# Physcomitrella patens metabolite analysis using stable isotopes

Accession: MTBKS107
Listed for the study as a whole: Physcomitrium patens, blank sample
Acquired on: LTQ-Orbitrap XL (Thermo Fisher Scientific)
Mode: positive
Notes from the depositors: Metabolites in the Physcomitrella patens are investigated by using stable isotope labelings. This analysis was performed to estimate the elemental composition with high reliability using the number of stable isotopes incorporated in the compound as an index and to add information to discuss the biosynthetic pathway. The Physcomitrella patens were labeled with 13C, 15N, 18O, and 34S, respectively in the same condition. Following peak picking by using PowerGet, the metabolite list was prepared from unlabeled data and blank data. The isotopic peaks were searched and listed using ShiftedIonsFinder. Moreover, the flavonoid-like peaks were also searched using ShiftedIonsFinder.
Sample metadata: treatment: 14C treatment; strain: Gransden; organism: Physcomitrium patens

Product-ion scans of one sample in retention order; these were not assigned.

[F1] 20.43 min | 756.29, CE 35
738.25 100
635.13 65
617.21 35
720.23 17
480.15 9
710.28 9
472.23 6
591.21 6
607.32 6
589.19 6

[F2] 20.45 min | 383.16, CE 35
339.30 100
338.24 98
340.23 63
321.20 19
320.26 17
322.32 13

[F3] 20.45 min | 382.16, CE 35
338.20 100
320.23 18

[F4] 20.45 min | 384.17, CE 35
339.25 100
340.24 99
321.32 17
322.26 16
338.24 8
320.49 2

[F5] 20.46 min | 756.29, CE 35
738.23 100
635.09 67
617.14 38
720.28 19
737.58 15
710.25 10
480.17 10
607.13 8
472.29 6
589.27 5

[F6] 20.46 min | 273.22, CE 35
186.12 100
227.22 79
130.10 69
86.06 68
112.06 52
132.05 47
255.03 23
168.07 20
149.13 16
114.08 14

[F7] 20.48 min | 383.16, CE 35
338.23 100
339.24 94
340.24 62
321.23 18
320.23 17
322.21 11
364.08 3
365.18 2

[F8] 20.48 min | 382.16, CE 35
338.25 100
320.23 16
364.08 2
372.45 2
367.65 2

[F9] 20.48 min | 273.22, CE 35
186.13 100
227.20 85
130.06 65
112.03 62
132.11 55
86.05 53
255.14 31
149.09 26
131.09 21
168.12 20

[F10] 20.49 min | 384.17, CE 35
340.24 100
339.27 72
322.26 18
321.23 13
338.36 9

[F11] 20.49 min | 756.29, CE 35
738.29 100
635.24 62
617.29 34
737.61 24
720.20 19
710.28 11
480.21 10
607.28 8
472.17 8
634.54 7

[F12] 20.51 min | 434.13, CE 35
394.17 100
395.24 73
279.09 65
418.18 59
297.10 58
419.16 53
289.08 36
280.19 30
390.19 28
391.20 27

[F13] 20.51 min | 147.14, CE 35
129.02 100
119.04 38
130.01 24
111.05 11
105.05 10
101.04 5
103.07 3
106.01 2

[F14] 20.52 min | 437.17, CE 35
395.21 100
419.20 73
394.11 43
280.12 43
298.11 36
279.09 35
297.13 33
391.18 31
418.18 22
290.15 18

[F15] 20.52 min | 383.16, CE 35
339.27 100
338.34 72
321.21 18
320.26 11
365.13 2

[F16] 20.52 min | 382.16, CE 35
338.23 100
320.26 17
364.14 3

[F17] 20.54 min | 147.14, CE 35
129.03 100
111.13 14
130.01 3
119.09 2

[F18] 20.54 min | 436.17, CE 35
394.14 100
418.18 72
279.10 58
297.13 52
289.12 28
390.19 23
307.12 12
299.06 8
391.19 8
419.17 8

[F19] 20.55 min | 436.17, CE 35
395.20 100
419.23 71
394.21 48
280.13 46
279.13 39
298.14 35
297.15 32
391.21 28
418.32 26
290.28 23

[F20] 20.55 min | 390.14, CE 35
336.97 100
284.07 84
318.88 78
354.86 73
215.14 20
229.04 17
354.19 16
336.24 13
372.13 13
353.59 10

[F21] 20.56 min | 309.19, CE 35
249.15 100
201.15 92
250.12 77
200.19 75
202.12 62
248.05 35
199.13 29
146.96 18
291.16 10
180.14 6

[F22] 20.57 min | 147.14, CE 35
129.03 100
111.04 13
130.09 3

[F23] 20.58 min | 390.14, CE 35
336.91 100
354.69 75
284.04 74
319.00 47
215.13 18
229.04 14
318.33 12
372.13 11
246.93 10
371.40 9

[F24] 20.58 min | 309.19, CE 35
250.12 100
201.19 93
202.18 85
249.17 78
200.09 60
248.21 25
199.17 21
291.09 7
147.02 5
295.26 4

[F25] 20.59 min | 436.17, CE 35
394.17 100
418.22 73
279.11 59
297.13 53
289.14 28
390.22 25
307.16 15
299.20 10
419.19 10
391.21 8

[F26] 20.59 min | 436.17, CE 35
395.18 100
419.23 78
280.14 44
279.12 38
298.20 37
394.22 36
297.11 33
290.15 23
391.18 23
418.30 22

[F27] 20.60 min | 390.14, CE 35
336.98 100
284.03 88
354.76 72
319.14 47
285.05 26
338.01 26
214.94 24
371.15 19
320.08 17
318.48 16

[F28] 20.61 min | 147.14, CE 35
129.03 100
130.08 23
119.03 23
111.15 12
105.15 6
101.12 3
100.04 2

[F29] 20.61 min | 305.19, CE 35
199.16 100
247.07 91
198.15 39
246.07 25
219.06 2

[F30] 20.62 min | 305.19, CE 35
198.14 100
246.05 82
218.07 2
